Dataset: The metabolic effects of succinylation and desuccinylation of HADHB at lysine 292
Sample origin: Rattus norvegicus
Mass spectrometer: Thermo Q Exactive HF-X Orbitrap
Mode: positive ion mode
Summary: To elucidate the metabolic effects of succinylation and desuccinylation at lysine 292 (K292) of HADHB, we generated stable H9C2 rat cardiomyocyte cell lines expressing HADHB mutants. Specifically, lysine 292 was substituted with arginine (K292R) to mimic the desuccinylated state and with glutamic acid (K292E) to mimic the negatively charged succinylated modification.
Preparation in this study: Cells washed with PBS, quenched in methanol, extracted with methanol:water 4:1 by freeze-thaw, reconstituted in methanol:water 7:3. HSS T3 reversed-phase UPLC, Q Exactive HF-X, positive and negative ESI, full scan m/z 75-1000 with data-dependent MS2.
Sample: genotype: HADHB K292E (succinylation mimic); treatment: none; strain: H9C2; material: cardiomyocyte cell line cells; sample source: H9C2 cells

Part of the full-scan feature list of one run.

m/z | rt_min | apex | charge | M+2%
731.5456 | 6.22 | 2.6e6 | - | -
186.9955 | 6.22 | 1.9e6 | - | -
249.1116 | 6.22 | 1.7e6 | - | -
601.3361 | 6.22 | 1.6e6 | - | -
304.3117 | 6.22 | 1.4e6 | - | -
129.1025 | 6.22 | 1.3e6 | - | -
798.5944 | 6.22 | 8.7e5 | - | -
310.1131 | 6.22 | 8.4e5 | - | -
260.2377 | 6.23 | 1.5e6 | - | -
281.1388 | 6.23 | 1.3e6 | - | -
153.1274 | 6.23 | 1.1e6 | - | -
344.2626 | 6.23 | 1.1e6 | - | -
93.0704 | 6.23 | 6.9e5 | - | -
311.1856 | 6.25 | 1.5e6 | - | -
765.5231 | 6.25 | 1.2e6 | - | -
313.2743 | 6.25 | 8.2e5 | - | -
89.0795 | 6.25 | 7.4e5 | - | -
258.2795 | 6.26 | 7.4e6 | 1 | -
303.1744 | 6.26 | 7.0e6 | 1 | -
527.3216 | 6.26 | 2.0e6 | - | -
723.5190 | 6.26 | 1.8e6 | - | -
295.2271 | 6.26 | 1.7e6 | - | -
274.1843 | 6.26 | 1.2e6 | - | -
352.3069 | 6.26 | 1.2e6 | - | -
284.2946 | 6.26 | 1.2e6 | - | -
277.2163 | 6.26 | 9.7e5 | - | -
251.0002 | 6.27 | 4.2e6 | - | -
524.2998 | 6.27 | 3.9e6 | - | -
231.1377 | 6.27 | 3.5e6 | - | -
252.9967 | 6.27 | 2.6e6 | - | -
249.1488 | 6.27 | 2.1e6 | - | -
676.5303 | 6.27 | 1.3e6 | - | -
171.0763 | 6.27 | 1.2e6 | - | -
786.6886 | 6.27 | 9.3e5 | - | -
737.5832 | 6.27 | 8.2e5 | - | -
292.2554 | 6.27 | 7.7e5 | - | -
331.0019 | 6.29 | 8.5e6 | - | -
718.5949 | 6.29 | 7.5e6 | - | -
137.0461 | 6.29 | 5.1e6 | - | -
242.2842 | 6.29 | 2.3e6 | - | -
438.3519 | 6.29 | 2.0e6 | - | -
362.3064 | 6.29 | 1.8e6 | - | -
245.7334 | 6.29 | 1.4e6 | - | -
277.1787 | 6.29 | 1.1e6 | - | -
308.2789 | 6.29 | 1.1e6 | - | -
174.9923 | 6.29 | 1.0e6 | - | -
332.9994 | 6.29 | 8.8e5 | - | -
147.0805 | 6.30 | 3.7e6 | - | -
237.1845 | 6.30 | 3.6e6 | - | -
295.2603 | 6.30 | 3.4e6 | - | -
825.6334 | 6.30 | 3.0e6 | - | -
190.0497 | 6.30 | 2.5e6 | - | -
316.2858 | 6.30 | 1.6e6 | - | -
274.7358 | 6.30 | 1.2e6 | - | -
150.0269 | 6.30 | 1.2e6 | - | -
87.1743 | 6.30 | 7.1e5 | - | -
274.0918 | 6.30 | 6.6e5 | - | -
368.1102 | 6.31 | 3.4e6 | - | -
255.1951 | 6.31 | 2.8e6 | - | -
764.5236 | 6.31 | 1.6e6 | - | -
235.1330 | 6.31 | 1.4e6 | - | -
309.2054 | 6.31 | 1.4e6 | - | -
205.1590 | 6.31 | 7.5e5 | - | -
453.1875 | 6.32 | 2.9e6 | - | -
723.5100 | 6.32 | 2.3e6 | - | -
728.5493 | 6.32 | 1.4e6 | - | -
525.3041 | 6.32 | 1.4e6 | - | -
372.2928 | 6.32 | 1.0e6 | - | -
142.1226 | 6.32 | 9.7e5 | - | -
279.1222 | 6.34 | 3.3e6 | - | -
252.2686 | 6.34 | 2.0e6 | - | -
146.0964 | 6.34 | 1.9e6 | - | -
219.1380 | 6.34 | 1.5e6 | - | -
529.3142 | 6.34 | 1.3e6 | - | -
125.0000 | 6.34 | 8.5e5 | - | -
448.2312 | 6.35 | 7.2e6 | 1 | -
719.5970 | 6.35 | 4.9e6 | - | -
426.2608 | 6.35 | 4.1e6 | - | -
195.1378 | 6.35 | 2.7e6 | - | -
77.5396 | 6.35 | 2.0e6 | - | -
352.1758 | 6.35 | 1.6e6 | - | -
233.1539 | 6.35 | 8.8e5 | - | -
466.3293 | 6.36 | 6.6e6 | - | -
502.2941 | 6.36 | 5.5e6 | - | -
700.5269 | 6.36 | 2.3e6 | - | -
264.2682 | 6.36 | 1.9e6 | - | -
740.5273 | 6.36 | 1.7e6 | - | -
77.5422 | 6.36 | 1.4e6 | - | -
166.0862 | 6.36 | 1.3e6 | - | -
338.1962 | 6.37 | 8.0e6 | - | -
105.0703 | 6.37 | 7.3e6 | - | -
420.3414 | 6.37 | 3.6e6 | - | -
480.3071 | 6.37 | 3.3e6 | - | -
214.2534 | 6.37 | 2.9e6 | - | -
341.3051 | 6.37 | 2.8e6 | - | -
490.2900 | 6.37 | 2.7e6 | - | -
413.1950 | 6.37 | 2.2e6 | - | -
339.2902 | 6.37 | 2.1e6 | - | -
106.0654 | 6.37 | 2.1e6 | - | -
609.5237 | 6.37 | 1.8e6 | - | -
276.2325 | 6.37 | 1.7e6 | - | -
120.1020 | 6.37 | 1.3e6 | - | -
113.0964 | 6.37 | 1.2e6 | - | -
482.3606 | 6.37 | 1.1e6 | - | -
531.2732 | 6.39 | 7.7e6 | 1 | -
372.3135 | 6.39 | 6.2e6 | - | -
117.0702 | 6.39 | 4.7e6 | - | -
397.2010 | 6.39 | 3.3e6 | - | -
161.0597 | 6.39 | 3.1e6 | - | -
714.4960 | 6.39 | 3.0e6 | - | -
793.5790 | 6.39 | 2.5e6 | - | -
274.1442 | 6.39 | 1.9e6 | - | -
107.0494 | 6.39 | 1.6e6 | - | -
129.0546 | 6.39 | 1.4e6 | - | -
104.0625 | 6.39 | 1.4e6 | - | -
127.1118 | 6.39 | 1.4e6 | - | -
117.0744 | 6.39 | 9.3e5 | - | -
118.0653 | 6.40 | 7.7e6 | - | -
846.4438 | 6.40 | 6.3e6 | 1 | -
115.0543 | 6.40 | 5.9e6 | - | -
299.1494 | 6.40 | 5.1e6 | - | -
272.2948 | 6.40 | 3.4e6 | - | -
295.1173 | 6.40 | 2.2e6 | - | -
103.0545 | 6.40 | 1.7e6 | - | -
144.0806 | 6.40 | 1.5e6 | - | -
111.0442 | 6.40 | 1.0e6 | - | -
93.0704 | 6.40 | 9.8e5 | - | -
453.1648 | 6.41 | 7.3e6 | - | -
492.3063 | 6.41 | 4.2e6 | - | -
359.2587 | 6.41 | 3.3e6 | - | -
343.7868 | 6.41 | 1.5e6 | - | -
433.2097 | 6.41 | 1.3e6 | - | -
176.1068 | 6.41 | 1.2e6 | - | -
103.8003 | 6.42 | 3.2e6 | - | -
132.0806 | 6.42 | 2.4e6 | - | -
103.8045 | 6.42 | 2.3e6 | - | -
538.4444 | 6.42 | 2.1e6 | - | -
267.1592 | 6.42 | 2.1e6 | - | -
256.2995 | 6.42 | 1.9e6 | - | -
755.5378 | 6.42 | 1.8e6 | - | -
175.8973 | 6.42 | 1.4e6 | - | -
146.0187 | 6.42 | 1.4e6 | - | -
726.5385 | 6.43 | 7.9e6 | - | -
525.3748 | 6.43 | 5.3e6 | - | -
718.5315 | 6.43 | 4.8e6 | - | -
125.0961 | 6.43 | 3.5e6 | - | -
754.5466 | 6.43 | 3.0e6 | - | -
279.2318 | 6.43 | 2.9e6 | - | -
775.5447 | 6.43 | 2.7e6 | - | -
288.2531 | 6.43 | 2.7e6 | - | -
723.5196 | 6.43 | 2.5e6 | - | -
311.2578 | 6.43 | 2.3e6 | - | -
358.3676 | 6.43 | 1.7e6 | - | -
239.2007 | 6.43 | 1.5e6 | - | -
96.9223 | 6.43 | 1.4e6 | - | -
797.5899 | 6.43 | 1.1e6 | - | -
135.1171 | 6.45 | 8.5e6 | - | -
153.1272 | 6.45 | 8.0e6 | 1 | -
744.5566 | 6.45 | 7.7e6 | - | -
268.2274 | 6.45 | 4.8e6 | - | -
149.1324 | 6.45 | 2.3e6 | - | -
291.2423 | 6.45 | 2.3e6 | - | -
208.2067 | 6.45 | 1.9e6 | - | -
740.5165 | 6.45 | 1.8e6 | - | -
151.1481 | 6.45 | 1.5e6 | - | -
221.1538 | 6.45 | 1.3e6 | - | -
297.2420 | 6.46 | 7.8e6 | 1 | -
794.6126 | 6.46 | 6.6e6 | - | -
546.3214 | 6.46 | 6.5e6 | 1 | -
518.3249 | 6.46 | 5.5e6 | 1 | -
335.2782 | 6.46 | 2.8e6 | - | -
343.2859 | 6.46 | 2.7e6 | - | -
183.0805 | 6.46 | 2.1e6 | - | -
270.2788 | 6.46 | 1.1e6 | - | -
307.2467 | 6.47 | 4.1e6 | - | -
284.2945 | 6.47 | 3.3e6 | - | -
793.5910 | 6.47 | 2.5e6 | - | -
508.3733 | 6.47 | 2.1e6 | - | -
198.1854 | 6.47 | 2.1e6 | - | -
251.2008 | 6.47 | 1.4e6 | - | -
373.2551 | 6.48 | 7.4e6 | - | -
768.5561 | 6.48 | 6.4e6 | - | -
324.2737 | 6.48 | 3.3e6 | - | -
781.5501 | 6.48 | 3.2e6 | - | -
745.5936 | 6.48 | 2.7e6 | - | -
329.2302 | 6.48 | 2.2e6 | - | -
256.2631 | 6.48 | 2.2e6 | - | -
389.2304 | 6.48 | 1.9e6 | - | -
476.2768 | 6.48 | 1.3e6 | - | -
469.3484 | 6.48 | 1.1e6 | - | -
456.3518 | 6.50 | 8.4e6 | - | -
778.5732 | 6.50 | 6.5e6 | - | -
417.2821 | 6.50 | 4.6e6 | - | -
395.3001 | 6.50 | 4.3e6 | - | -
219.1746 | 6.50 | 3.8e6 | - | -
500.3783 | 6.50 | 3.4e6 | - | -
129.1275 | 6.50 | 1.7e6 | - | -
120.9663 | 6.50 | 1.5e6 | - | -
525.3041 | 6.50 | 1.5e6 | - | -
119.0901 | 6.50 | 1.4e6 | - | -
104.0710 | 6.50 | 1.2e6 | - | -
189.6379 | 6.50 | 9.7e5 | - | -
203.0707 | 6.51 | 5.2e6 | - | -
398.3253 | 6.51 | 4.5e6 | - | -
528.3086 | 6.51 | 4.3e6 | - | -
516.3031 | 6.51 | 2.4e6 | - | -
255.0988 | 6.51 | 1.3e6 | - | -
130.1590 | 6.51 | 8.6e5 | - | -
794.6002 | 6.52 | 5.9e6 | 1 | -
468.3444 | 6.52 | 3.0e6 | - | -
508.3794 | 6.52 | 2.6e6 | - | -
352.3222 | 6.52 | 2.2e6 | - | -
396.3319 | 6.52 | 2.1e6 | - | -
175.0752 | 6.52 | 1.9e6 | - | -
741.5234 | 6.52 | 1.7e6 | - | -
176.0832 | 6.52 | 1.3e6 | - | -
215.1061 | 6.53 | 8.8e6 | - | -
722.5039 | 6.53 | 6.2e6 | 1 | -
777.5662 | 6.53 | 5.1e6 | - | -
727.5476 | 6.53 | 3.0e6 | - | -
771.5727 | 6.53 | 2.2e6 | - | -
355.0705 | 6.53 | 2.1e6 | - | -
327.3368 | 6.53 | 2.0e6 | - | -
115.0756 | 6.53 | 1.6e6 | - | -
233.1751 | 6.53 | 1.6e6 | - | -
318.1914 | 6.53 | 1.5e6 | - | -
497.3383 | 6.53 | 1.5e6 | - | -
221.1895 | 6.53 | 1.4e6 | - | -
732.4705 | 6.53 | 1.4e6 | - | -
203.1793 | 6.53 | 1.3e6 | - | -
123.5824 | 6.53 | 1.0e6 | - | -
780.5494 | 6.55 | 8.2e6 | - | -
719.5959 | 6.55 | 6.7e6 | - | -
227.2009 | 6.55 | 4.0e6 | - | -
516.3094 | 6.55 | 2.5e6 | - | -
691.5576 | 6.55 | 2.2e6 | - | -
237.1116 | 6.55 | 1.8e6 | - | -
123.5782 | 6.55 | 1.5e6 | - | -
78.2874 | 6.55 | 1.4e6 | - | -
106.0656 | 6.55 | 1.3e6 | - | -
105.0425 | 6.56 | 5.7e6 | - | -
437.3207 | 6.56 | 4.7e6 | - | -
386.3266 | 6.56 | 3.5e6 | - | -
370.2232 | 6.56 | 2.6e6 | - | -
692.5152 | 6.56 | 2.3e6 | - | -
278.2475 | 6.56 | 2.3e6 | - | -
146.0187 | 6.56 | 1.7e6 | - | -
301.1644 | 6.56 | 1.7e6 | - | -
440.2757 | 6.56 | 1.6e6 | - | -
112.8960 | 6.56 | 1.5e6 | - | -
439.3226 | 6.56 | 1.5e6 | - | -
129.1024 | 6.56 | 1.1e6 | - | -
429.1912 | 6.57 | 1.6e6 | - | -
385.2733 | 6.58 | 6.1e6 | 1 | -
774.5377 | 6.58 | 4.3e6 | - | -
572.3363 | 6.58 | 2.3e6 | - | -
275.2006 | 6.58 | 2.2e6 | - | -
219.2041 | 6.58 | 2.1e6 | - | -
269.1743 | 6.58 | 2.0e6 | - | -
342.2861 | 6.58 | 1.8e6 | - | -
757.6266 | 6.58 | 1.8e6 | - | -
392.2881 | 6.58 | 1.7e6 | - | -
83.3921 | 6.58 | 1.3e6 | - | -
378.3058 | 6.58 | 1.2e6 | - | -
717.5922 | 6.60 | 8.7e6 | - | -
733.6210 | 6.60 | 5.4e6 | - | -
835.6031 | 6.60 | 5.3e6 | - | -
832.5780 | 6.60 | 3.3e6 | - | -
359.2917 | 6.60 | 2.9e6 | - | -
764.5236 | 6.60 | 2.6e6 | - | -
337.2737 | 6.60 | 2.4e6 | - | -
846.6545 | 6.60 | 2.2e6 | - | -
90.3240 | 6.60 | 1.7e6 | - | -
374.3628 | 6.61 | 5.9e6 | 1 | -
234.1856 | 6.61 | 3.8e6 | - | -
194.1540 | 6.61 | 3.2e6 | - | -
78.2849 | 6.61 | 2.0e6 | - | -
291.2531 | 6.61 | 1.5e6 | - | -
87.5098 | 6.61 | 1.5e6 | - | -
177.1271 | 6.61 | 1.3e6 | - | -
486.3630 | 6.61 | 1.1e6 | - | -
82.5848 | 6.61 | 9.7e5 | - | -
806.5638 | 6.62 | 8.9e6 | 1 | -
702.5543 | 6.62 | 6.5e6 | - | -
288.1990 | 6.62 | 6.4e6 | - | -
749.5285 | 6.62 | 6.3e6 | - | -
834.6762 | 6.62 | 4.8e6 | - | -
78.1733 | 6.62 | 4.5e6 | - | -
147.0804 | 6.62 | 3.5e6 | - | -
87.3982 | 6.62 | 2.5e6 | - | -
228.2682 | 6.62 | 2.5e6 | - | -
818.5982 | 6.62 | 2.5e6 | - | -
81.3961 | 6.62 | 2.3e6 | - | -
779.5836 | 6.62 | 1.9e6 | - | -
84.6222 | 6.62 | 1.6e6 | - | -
81.6197 | 6.62 | 1.4e6 | - | -
82.5828 | 6.62 | 1.4e6 | - | -
159.1169 | 6.62 | 1.3e6 | - | -
385.2004 | 6.62 | 1.2e6 | - | -
183.1423 | 6.62 | 1.2e6 | - | -
78.5051 | 6.62 | 1.1e6 | - | -
776.5529 | 6.63 | 8.6e6 | - | -
209.1531 | 6.63 | 6.0e6 | - | -
802.6214 | 6.63 | 5.4e6 | - | -
767.5742 | 6.63 | 4.8e6 | - | -
252.1590 | 6.63 | 4.5e6 | - | -
344.3029 | 6.63 | 4.3e6 | - | -
675.5399 | 6.63 | 3.8e6 | 1 | -
790.5638 | 6.63 | 2.8e6 | - | -
874.6907 | 6.63 | 2.7e6 | - | -
295.2264 | 6.63 | 2.2e6 | - | -
120.1019 | 6.63 | 1.7e6 | - | -
820.6133 | 6.63 | 1.7e6 | - | -
84.3954 | 6.63 | 1.6e6 | - | -
125.5705 | 6.63 | 1.6e6 | - | -
81.5073 | 6.63 | 1.5e6 | - | -
744.5893 | 6.65 | 7.6e6 | 1 | -
327.2967 | 6.65 | 6.1e6 | - | -
461.3686 | 6.65 | 5.6e6 | 1 | -
238.0352 | 6.65 | 4.8e6 | - | -
460.3603 | 6.65 | 4.7e6 | - | -
326.2916 | 6.65 | 4.3e6 | - | -
742.5758 | 6.65 | 3.3e6 | - | -
416.3158 | 6.65 | 2.4e6 | - | -
105.0870 | 6.65 | 1.8e6 | - | -
109.5855 | 6.65 | 1.5e6 | - | -
161.1321 | 6.65 | 1.5e6 | - | -
774.6069 | 6.66 | 8.9e6 | 1 | -
270.3146 | 6.66 | 8.4e6 | - | -
729.5871 | 6.66 | 8.0e6 | - | -
792.5881 | 6.66 | 7.7e6 | 1 | -
297.0823 | 6.66 | 7.0e6 | - | -
84.5074 | 6.66 | 6.0e6 | - | -
748.5858 | 6.66 | 5.6e6 | - | -
770.5701 | 6.66 | 4.6e6 | - | -
81.3930 | 6.66 | 4.6e6 | - | -
692.5642 | 6.66 | 3.6e6 | - | -
437.3452 | 6.66 | 3.3e6 | - | -
84.6190 | 6.66 | 3.1e6 | - | -
84.5107 | 6.66 | 2.9e6 | - | -
328.3030 | 6.66 | 2.8e6 | - | -
888.7004 | 6.66 | 2.5e6 | - | -
105.0824 | 6.66 | 2.4e6 | - | -
508.3795 | 6.66 | 2.4e6 | - | -
436.2821 | 6.66 | 2.4e6 | - | -
418.3271 | 6.66 | 2.4e6 | - | -
674.5136 | 6.66 | 2.3e6 | - | -
97.2975 | 6.66 | 1.9e6 | - | -
81.6171 | 6.66 | 1.8e6 | - | -
87.4012 | 6.66 | 1.7e6 | - | -
78.5028 | 6.66 | 1.6e6 | - | -
749.5982 | 6.66 | 1.6e6 | - | -
175.8894 | 6.66 | 1.6e6 | - | -
105.3340 | 6.66 | 1.5e6 | - | -
87.1743 | 6.66 | 1.1e6 | - | -
196.6452 | 6.66 | 1.1e6 | - | -
721.5562 | 6.67 | 8.1e6 | - | -
836.6171 | 6.67 | 8.1e6 | - | -
387.2903 | 6.67 | 7.7e6 | - | -
773.5903 | 6.67 | 7.6e6 | - | -
690.5581 | 6.67 | 6.6e6 | - | -
678.5069 | 6.67 | 6.4e6 | - | -
757.5585 | 6.67 | 5.1e6 | - | -
407.3864 | 6.67 | 4.9e6 | - | -
781.5610 | 6.67 | 3.5e6 | - | -
84.2836 | 6.67 | 3.3e6 | - | -
81.5047 | 6.67 | 2.0e6 | - | -
84.2867 | 6.67 | 1.8e6 | - | -
183.1342 | 6.67 | 1.7e6 | - | -
90.0650 | 6.67 | 1.6e6 | - | -
753.5583 | 6.68 | 6.4e6 | - | -
346.3329 | 6.68 | 6.4e6 | - | -
372.2930 | 6.68 | 4.2e6 | - | -
339.3376 | 6.68 | 3.5e6 | - | -
133.1013 | 6.68 | 3.2e6 | - | -
190.1411 | 6.68 | 2.0e6 | - | -
484.2815 | 6.68 | 2.0e6 | - | -
280.2637 | 6.70 | 5.7e6 | - | -
612.4989 | 6.70 | 3.1e6 | - | -
424.2821 | 6.70 | 2.8e6 | - | -
78.1761 | 6.70 | 2.5e6 | - | -
356.3525 | 6.71 | 5.5e6 | - | -
286.3110 | 6.71 | 4.8e6 | - | -
313.2748 | 6.71 | 3.5e6 | - | -
147.1167 | 6.71 | 1.9e6 | - | -
570.3566 | 6.72 | 8.2e6 | - | -
466.2929 | 6.72 | 3.7e6 | - | -
233.1539 | 6.72 | 3.2e6 | - | -
199.1687 | 6.73 | 7.8e6 | - | -
410.3107 | 6.73 | 7.3e6 | - | -
498.3643 | 6.73 | 7.1e6 | - | -
101.0928 | 6.73 | 6.6e6 | - | -
425.3434 | 6.75 | 6.5e6 | - | -
717.5814 | 6.75 | 6.2e6 | - | -
401.2578 | 6.75 | 5.2e6 | - | -
101.3396 | 6.75 | 1.9e6 | - | -
602.4463 | 6.76 | 7.7e6 | - | -
929.8817 | 6.76 | 6.7e6 | - | -
431.2965 | 6.76 | 6.1e6 | - | -
548.5088 | 6.76 | 3.6e6 | - | -
